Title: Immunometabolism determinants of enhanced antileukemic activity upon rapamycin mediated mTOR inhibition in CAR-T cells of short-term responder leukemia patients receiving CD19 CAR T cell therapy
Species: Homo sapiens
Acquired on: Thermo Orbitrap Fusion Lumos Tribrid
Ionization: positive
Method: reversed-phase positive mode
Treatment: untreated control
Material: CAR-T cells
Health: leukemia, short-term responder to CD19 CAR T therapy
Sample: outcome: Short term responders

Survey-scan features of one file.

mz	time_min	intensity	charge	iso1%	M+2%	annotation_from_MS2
141.9586	0.06	4.4e7	1	3	-
159.9691	0.06	6.6e6	1	3	-
139.9634	0.06	2.7e6	-	-	-
162.9981	0.06	2.4e6	-	-	-
158.9614	0.07	2.4e7	1	3	1
113.9637	0.07	2.2e7	1	2	-
186.9563	0.07	9.9e6	1	4	-
182.9852	0.07	9.9e6	1	4	-
128.9508	0.07	5.9e6	1	3	-
130.9664	0.07	2.7e6	1	2	-
139.9822	0.13	4.7e6	-	-	-
158.9613	0.32	1.1e7	-	-	-
158.9613	0.40	1.1e7	-	-	-
139.9822	0.48	4.4e6	-	-	-
141.9586	0.56	6.0e6	-	-	-
139.9822	0.66	4.5e6	-	-	-
158.9613	0.68	1.0e7	-	-	-
141.9586	0.72	6.9e6	-	-	-
139.9822	0.75	4.3e6	-	-	-
141.9586	0.77	6.8e6	-	-	-
158.9613	0.79	9.1e6	-	-	-
128.0193	0.92	1.8e7	1	3	16
110.0087	0.92	1.2e7	1	3	12
151.0353	0.92	6.7e6	1	3	15
129.0201	0.92	2.4e6	1	8	4
371.1011	0.95	2.7e7	1	30	17
105.0033	0.95	3.0e6	-	-	-
223.0639	0.95	2.9e6	-	-	-
308.2182	0.96	4.6e6	1	12	-	C13H30N3O5+
272.9445	0.98	5.9e6	1	13	15
204.9570	0.98	2.9e6	1	11	13
408.9194	0.99	4.0e6	1	19	11
340.9318	0.99	3.4e6	1	22	15
748.8562	0.99	3.0e6	1	34	20
476.9067	0.99	2.8e6	1	20	11
680.8688	1.00	3.1e6	1	25	19
612.8816	1.00	3.0e6	1	23	-
544.8943	1.00	2.7e6	1	24	-
816.8437	1.01	3.1e6	1	27	17
884.8307	1.01	2.8e6	1	23	-
861.8346	1.02	2.9e6	1	22	-
929.8219	1.02	2.8e6	1	21	-
997.8097	1.03	3.3e6	-	-	-
725.8601	1.03	2.2e6	-	-	-
1201.7687	1.04	2.2e6	-	-	-
1020.4715	1.05	2.3e6	-	-	-
1016.7931	1.06	7.8e6	1	25	-
1280.7536	1.06	5.4e6	1	24	-
997.4753	1.06	4.5e6	-	-	-
1093.4489	1.06	3.9e6	-	-	-
1145.2819	1.06	3.8e6	-	-	-
1179.2749	1.06	3.6e6	2	73	-
1048.1248	1.06	3.3e6	-	-	-
1156.1107	1.06	2.9e6	-	-	-
1017.2950	1.06	2.7e6	2	72	-
1071.1206	1.06	2.5e6	-	-	-
1043.1338	1.06	2.3e6	-	-	-
1252.0857	1.06	2.3e6	-	-	-
1053.4496	1.06	2.2e6	-	-	-
1111.1204	1.06	2.2e6	-	-	-
906.8252	1.07	5.5e7	1	15	4
974.8125	1.07	3.9e7	1	16	5
668.8700	1.07	3.4e7	1	10	-
736.8574	1.07	2.9e7	1	12	-
1042.7997	1.07	2.8e7	1	16	-
872.8318	1.07	2.2e7	1	13	-
940.8188	1.07	2.1e7	1	16	-
1008.8059	1.07	1.9e7	1	21	-
1110.7869	1.07	1.9e7	1	20	-
676.8569	1.07	1.4e7	1	22	-
1076.7925	1.07	1.3e7	1	19	-
1144.7794	1.07	1.2e7	-	-	-
1178.7734	1.07	1.1e7	1	23	-
880.8188	1.07	1.1e7	1	21	-
608.8700	1.07	1.1e7	1	18	-
1246.7612	1.07	7.6e6	-	-	-
737.3591	1.07	7.4e6	2	48	-
771.3527	1.07	7.2e6	1	19	-
703.3653	1.07	7.0e6	-	-	-
1050.7868	1.07	6.6e6	-	-	-
873.3333	1.07	6.4e6	-	-	-
1212.7661	1.07	6.4e6	-	-	-
1009.3078	1.07	6.2e6	2	64	-
574.8757	1.07	6.1e6	1	15	-
839.3397	1.07	6.1e6	-	-	-
1314.7481	1.07	5.9e6	1	22	-
941.3206	1.07	5.9e6	-	-	-
1043.3014	1.07	5.0e6	2	91	-
1111.2885	1.07	4.5e6	2	82	-
1020.1372	1.07	4.3e6	-	-	-
1186.7606	1.07	4.2e6	1	28	-
1025.4620	1.07	4.2e6	-	-	-
1133.4494	1.07	3.8e6	-	-	-
711.3523	1.07	3.8e6	2	72	-
1065.4626	1.07	3.7e6	-	-	-
677.3585	1.07	3.4e6	2	94	-
1088.1245	1.07	3.4e6	-	-	-
1348.7403	1.07	3.3e6	1	37	-
1070.7868	1.07	3.3e6	-	-	-
1002.7990	1.07	3.2e6	-	-	-
567.3904	1.07	3.1e6	-	-	-
980.1376	1.07	3.0e6	-	-	-
1254.7486	1.07	2.9e6	1	39	-
915.3134	1.07	2.8e6	2	95	-
1288.7420	1.07	2.8e6	-	-	-
952.1502	1.07	2.8e6	-	-	-
1065.7966	1.07	2.7e6	-	-	-
949.3076	1.07	2.7e6	2	76	-
1213.2690	1.07	2.6e6	-	-	-
1048.4588	1.07	2.5e6	-	-	-
1281.2561	1.07	2.5e6	-	-	-
1093.7795	1.07	2.5e6	-	-	-
1161.4363	1.07	2.5e6	-	-	-
1247.2629	1.07	2.4e6	-	-	-
1184.0972	1.07	2.4e6	-	-	-
1206.7616	1.07	2.3e6	-	-	-
1224.0993	1.07	2.2e6	-	-	-
957.4750	1.07	2.2e6	-	-	-
952.4848	1.07	2.2e6	-	-	-
1051.2881	1.07	2.2e6	-	-	-
226.9517	1.08	3.5e8	1	4	1
430.9138	1.08	1.4e8	1	7	3
702.8635	1.08	1.1e8	1	12	4
362.9264	1.08	1.1e8	1	6	2
634.8762	1.08	1.0e8	1	10	3
770.8508	1.08	1.0e8	1	13	4
566.8886	1.08	9.8e7	1	10	3
838.8378	1.08	9.5e7	1	12	4
498.9013	1.08	8.9e7	1	7	3
158.9640	1.08	5.5e7	1	2	-
294.9391	1.08	3.7e7	1	4	-
804.8446	1.08	2.8e7	1	11	-
600.8826	1.08	2.6e7	1	9	-
446.8878	1.08	1.8e7	1	7	7
710.8504	1.08	1.7e7	1	16	-
778.8379	1.08	1.4e7	1	25	-
744.8446	1.08	1.4e7	1	21	-
642.8631	1.08	1.4e7	1	16	-
718.8375	1.08	1.4e7	1	13	9
812.8316	1.08	1.3e7	1	19	-
786.8247	1.08	1.2e7	1	16	12
582.8627	1.08	1.1e7	-	-	-
650.8501	1.08	1.1e7	1	14	8
846.8249	1.08	1.1e7	1	24	-
514.8750	1.08	1.0e7	-	-	-
982.7996	1.08	9.9e6	1	19	-
854.8118	1.08	9.9e6	1	19	15
914.8124	1.08	9.2e6	1	29	-
948.8061	1.08	8.8e6	1	23	-
669.3718	1.08	8.4e6	-	-	-
805.3464	1.08	7.7e6	-	-	-
922.7991	1.08	7.1e6	1	17	-
907.3271	1.08	6.8e6	2	121	-
975.3144	1.08	6.6e6	2	96	-
635.3780	1.08	6.3e6	1	13	-
1084.7801	1.08	5.9e6	1	34	-
601.3844	1.08	5.6e6	2	39	-
990.7866	1.08	5.3e6	1	26	-
1152.7672	1.08	5.2e6	-	-	-
1118.7735	1.08	5.1e6	1	36	-
1077.2948	1.08	5.0e6	1	13	-
532.8951	1.08	4.8e6	-	-	-
779.3395	1.08	4.3e6	2	82	-
745.3459	1.08	4.0e6	2	73	-
1382.7350	1.08	3.9e6	-	-	-
1116.1114	1.08	3.9e6	-	-	-
643.3650	1.08	3.8e6	2	56	-
752.8313	1.08	3.8e6	-	-	-
847.3267	1.08	3.7e6	2	69	-
1220.7542	1.08	3.7e6	-	-	-
881.3203	1.08	3.7e6	2	64	-
1058.7735	1.08	3.6e6	-	-	-
813.3333	1.08	3.5e6	2	70	-
684.8436	1.08	3.3e6	-	-	-
983.3013	1.08	3.2e6	2	60	-
888.8059	1.08	3.2e6	-	-	-
1126.7608	1.08	3.2e6	1	33	-
1322.7355	1.08	3.1e6	1	26	-
820.8187	1.08	2.8e6	-	-	-
1166.7576	1.08	2.6e6	-	-	-
1161.7666	1.08	2.5e6	-	-	-
1024.7802	1.08	2.4e6	1	99	-
1121.4358	1.08	2.3e6	-	-	-
1356.7278	1.08	2.2e6	-	-	-
242.9255	1.09	3.2e7	1	4	9
378.9003	1.09	1.6e7	1	6	-
310.9131	1.09	7.4e6	-	-	-
393.0833	1.09	6.9e6	-	-	-
197.1009	1.09	3.2e6	-	-	-
616.8568	1.09	2.3e6	-	-	-
594.8365	1.10	1.6e7	-	-	-
662.8237	1.10	1.6e7	-	-	-
504.8672	1.10	1.4e7	-	-	-
730.8110	1.10	1.3e7	-	-	-
512.8752	1.10	1.2e7	-	-	-
798.7982	1.10	1.2e7	-	-	-
478.8815	1.10	1.2e7	-	-	-
526.8492	1.10	1.2e7	-	-	-
546.8691	1.10	9.8e6	-	-	-
368.8921	1.10	8.9e6	-	-	-
866.7850	1.10	7.5e6	-	-	-
458.8617	1.10	6.9e6	-	-	-
572.8547	1.10	6.6e6	-	-	-
663.8557	1.10	6.4e6	-	-	-
697.8496	1.10	6.1e6	-	-	-
731.8434	1.10	5.6e6	-	-	-
444.8879	1.10	5.6e6	-	-	-
765.8366	1.10	5.1e6	-	-	-
799.8309	1.10	4.0e6	-	-	-
833.8242	1.10	3.9e6	-	-	-
624.8471	1.11	2.6e7	-	-	-
692.8346	1.11	2.5e7	-	-	-
760.8219	1.11	1.9e7	-	-	-
436.8796	1.11	1.6e7	-	-	-
300.9051	1.11	1.6e7	-	-	-
322.8869	1.11	1.5e7	-	-	-
828.8092	1.11	1.4e7	-	-	-
232.9175	1.11	1.3e7	-	-	-
896.7964	1.11	8.7e6	-	-	-
254.8994	1.11	7.8e6	-	-	-
584.8075	1.11	7.1e6	-	-	-
694.8324	1.11	7.1e6	-	-	-
626.8449	1.11	6.5e6	-	-	-
762.8198	1.11	5.7e6	-	-	-
507.8607	1.11	5.4e6	-	-	-
473.8671	1.11	5.2e6	-	-	-
964.7837	1.11	5.2e6	-	-	-
390.8742	1.11	4.9e6	-	-	-
830.8067	1.11	4.3e6	-	-	-
776.7967	1.11	4.0e6	-	-	-
316.8789	1.11	3.1e6	-	-	-
658.8404	1.11	3.0e6	-	-	-
174.9381	1.11	3.0e6	-	-	-
598.8397	1.11	2.5e6	-	-	-
714.7964	1.11	2.4e6	-	-	-
510.8334	1.11	2.4e6	-	-	-
186.9120	1.11	2.2e6	-	-	-
420.8851	1.12	3.7e7	-	-	-
352.8975	1.12	2.8e7	-	-	-
488.8724	1.12	2.5e7	-	-	-
556.8598	1.12	2.4e7	-	-	-
351.0573	1.12	1.9e7	-	-	-
422.8822	1.12	1.2e7	-	-	-
614.8181	1.12	1.1e7	-	-	-
682.8054	1.12	1.1e7	-	-	-
419.0448	1.12	1.1e7	-	-	-
750.7927	1.12	9.7e6	-	-	-
354.8945	1.12	9.1e6	-	-	-
490.8696	1.12	8.2e6	-	-	-
558.8569	1.12	8.0e6	-	-	-
436.8591	1.12	7.8e6	-	-	-
426.8508	1.12	6.4e6	-	-	-
494.8384	1.12	6.4e6	-	-	-
752.7903	1.12	6.3e6	-	-	-
487.0322	1.12	5.7e6	-	-	-
368.8713	1.12	5.4e6	-	-	-
555.0193	1.12	5.2e6	-	-	-
504.8462	1.12	4.6e6	-	-	-
562.8259	1.12	4.3e6	-	-	-
516.8201	1.12	4.2e6	-	-	-
394.0837	1.12	2.3e6	-	-	-
261.0879	1.13	1.3e8	1	9	5	C8H18N2O4S [M+Na]+
283.0699	1.13	8.2e7	1	8	4
216.9227	1.13	7.9e7	-	-	-
218.9198	1.13	2.6e7	-	-	-
410.8562	1.13	1.6e7	-	-	-
232.8968	1.13	1.4e7	-	-	-
478.8435	1.13	1.3e7	-	-	-
546.8310	1.13	1.2e7	-	-	-
299.0441	1.13	1.2e7	-	-	-
277.0618	1.13	1.1e7	1	8	-
480.8406	1.13	8.2e6	-	-	-
284.9101	1.13	7.9e6	-	-	-
312.8582	1.13	7.3e6	-	-	-
234.8940	1.13	6.1e6	-	-	-
426.8301	1.13	4.7e6	-	-	-
219.0830	1.13	4.3e6	-	-	-
206.8939	1.14	1.3e7	-	-	-
208.8909	1.14	9.7e6	-	-	-
175.1190	1.14	9.7e6	-	-	-
302.8293	1.14	3.9e6	-	-	-
244.8706	1.14	3.4e6	-	-	-
206.0552	1.14	2.2e6	-	-	-
164.9300	1.15	4.1e7	-	-	-
256.8208	1.15	2.2e7	-	-	-
254.8238	1.15	1.6e7	-	-	-
222.8888	1.15	1.3e7	-	-	-
280.8473	1.15	1.2e7	-	-	-
258.8178	1.15	1.0e7	-	-	-
314.7796	1.15	9.1e6	-	-	-
282.8443	1.15	8.2e6	-	-	-
338.8058	1.15	7.6e6	-	-	-
198.8621	1.15	7.3e6	-	-	-
398.7615	1.15	7.0e6	-	-	-
456.7201	1.15	6.8e6	-	-	-
196.8651	1.15	6.7e6	-	-	-
340.8028	1.15	6.6e6	-	-	-
341.0284	1.15	6.2e6	-	-	-
180.9040	1.15	5.9e6	-	-	-
396.7644	1.15	5.6e6	-	-	-
458.7171	1.15	4.8e6	-	-	-
224.8859	1.15	3.8e6	-	-	-
398.9870	1.15	3.7e6	-	-	-
456.9456	1.15	3.3e6	-	-	-
400.9840	1.15	3.3e6	-	-	-
138.9064	1.15	3.2e6	-	-	-
460.9872	1.15	3.2e6	-	-	-
458.9427	1.15	3.0e6	-	-	-
400.7587	1.15	2.9e6	-	-	-
296.8214	1.15	2.6e6	-	-	-
400.8059	1.15	2.5e6	-	-	-
343.0253	1.15	2.5e6	-	-	-
516.9010	1.15	2.4e6	-	-	-
354.7798	1.15	2.4e6	-	-	-
356.7768	1.15	2.4e6	-	-	-
169.9858	1.15	2.3e6	-	-	-
142.9481	1.16	2.4e7	-	-	-
403.0287	1.16	4.8e6	-	-	-
342.8473	1.16	4.2e6	-	-	-
147.0764	1.16	4.0e6	-	-	-
258.8653	1.16	3.6e6	-	-	-
284.8889	1.16	2.9e6	-	-	-
320.8656	1.16	2.8e6	-	-	-
239.1061	1.17	5.9e7	1	8	4
184.0734	1.17	1.8e7	1	5	-	C5H15NO4P+
120.9661	1.17	2.4e6	-	-	-
258.1101	1.18	4.6e7	1	9	1	C8H21NO6P+
262.9068	1.18	1.1e7	-	-	-
104.1070	1.18	1.0e7	1	6	-
280.0920	1.18	5.8e6	-	-	-
477.2044	1.18	5.0e6	-	-	-	C16H37N4O8S2+
499.1865	1.18	3.1e6	-	-	-
192.0243	1.18	2.4e6	-	-	-
203.0526	1.19	1.7e7	1	7	1
148.0604	1.19	9.0e6	1	5	-	glutamic acid, C5H9NO4 [M+H]+
170.0423	1.19	3.1e6	-	-	-
162.1124	1.20	7.2e6	1	8	-	C7H16NO3+
323.0114	1.20	2.3e6	1	7	-
382.8655	1.21	5.2e6	-	-	-
118.0862	1.22	1.2e7	1	6	-
132.0767	1.25	1.1e7	1	5	1	Creatine, C4H9N3O2 [M+H]+
116.0706	1.29	1.7e7	1	6	-	C5H10NO2+
141.9586	1.50	4.2e6	-	-	-
158.9613	1.50	4.2e6	-	-	-
126.1364	1.58	3.9e8	1	6	1
125.1306	1.58	7.4e6	-	-	-
148.1184	1.58	6.1e6	1	6	-
118.0862	1.60	6.0e6	1	7	-
127.1396	1.62	1.2e7	-	-	-
325.0432	1.64	3.0e6	1	11	-
348.0703	1.64	9.4e7	1	11	2
370.0522	1.64	7.9e6	1	11	2
141.9586	1.64	5.7e6	1	3	6
158.9613	1.64	4.7e6	-	-	-
136.0617	1.64	2.3e6	1	4	-
192.1594	1.68	7.4e6	1	10	-	Triisopropanolamine, C9H21NO3 [M+H]+
288.1894	1.69	8.7e7	1	12	2
270.1787	1.69	5.1e7	1	12	2
150.0583	1.69	1.2e7	1	6	4	Methionine, C5H11NO2S [M+H]+
204.1230	1.69	6.7e6	1	11	-	C9H18NO4+
102.1277	1.69	2.7e6	1	7	-	C6H16N+
224.1734	1.69	2.2e6	1	12	-
123.0553	1.70	1.7e7	1	7	-	C6H6N2O [M+H]+
308.0912	1.70	1.2e7	1	11	4
310.1714	1.70	5.1e6	1	12	-
170.0811	1.70	4.9e6	1	9	-	pyridoxine, C8H11NO3 [M+H]+
133.0317	1.70	3.5e6	1	4	6	C5H9O2S+
233.9822	1.70	3.0e6	1	5	-
252.1682	1.70	2.6e6	1	12	-
332.5618	1.70	2.4e6	2	22	-
101.0032	1.70	2.4e6	-	-	-
137.0458	1.70	9.3e6	1	6	-
364.0652	1.70	4.6e6	1	12	-
158.9613	1.73	2.9e6	-	-	-
268.2456	1.74	2.5e6	-	-	-
340.0024	1.74	2.3e6	1	11	-
447.0298	1.78	3.1e6	1	16	19
292.0055	1.78	2.8e6	1	10	15
132.0370	1.78	2.4e6	-	-	-
179.0489	1.78	2.4e6	1	8	-
219.0414	1.79	6.7e7	1	7	2
214.0860	1.79	1.5e7	1	7	3
446.0228	1.79	5.1e6	-	-	-
415.0934	1.79	4.8e6	1	13	5
241.0234	1.79	3.5e6	-	-	-
295.9765	1.79	3.3e6	-	-	-
197.0594	1.79	2.5e6	1	8	-
131.0308	1.79	2.2e6	-	-	-
215.0163	1.80	2.7e6	1	7	-
202.1801	1.81	2.9e6	1	13	-	4-Hydroxy-1-(2-hydroxyethyl)-2,2,6,6-tetramethylpiperidine, C11H23NO2 [M+H]+
158.9613	1.84	3.1e6	-	-	-
113.9637	1.86	2.7e6	1	3	-
158.9613	1.89	3.6e6	-	-	-
152.0319	1.99	3.1e6	1	5	-
130.0499	2.00	3.1e7	1	6	1
182.0813	2.03	1.4e7	1	14	1	Tyrosine, C9H11NO3 [M+H]+
136.0757	2.03	3.3e6	1	13	-	C8H10NO+
165.0546	2.03	3.2e6	1	14	-
307.0835	2.08	1.5e7	2	25	-
139.9822	2.09	4.3e6	-	-	-
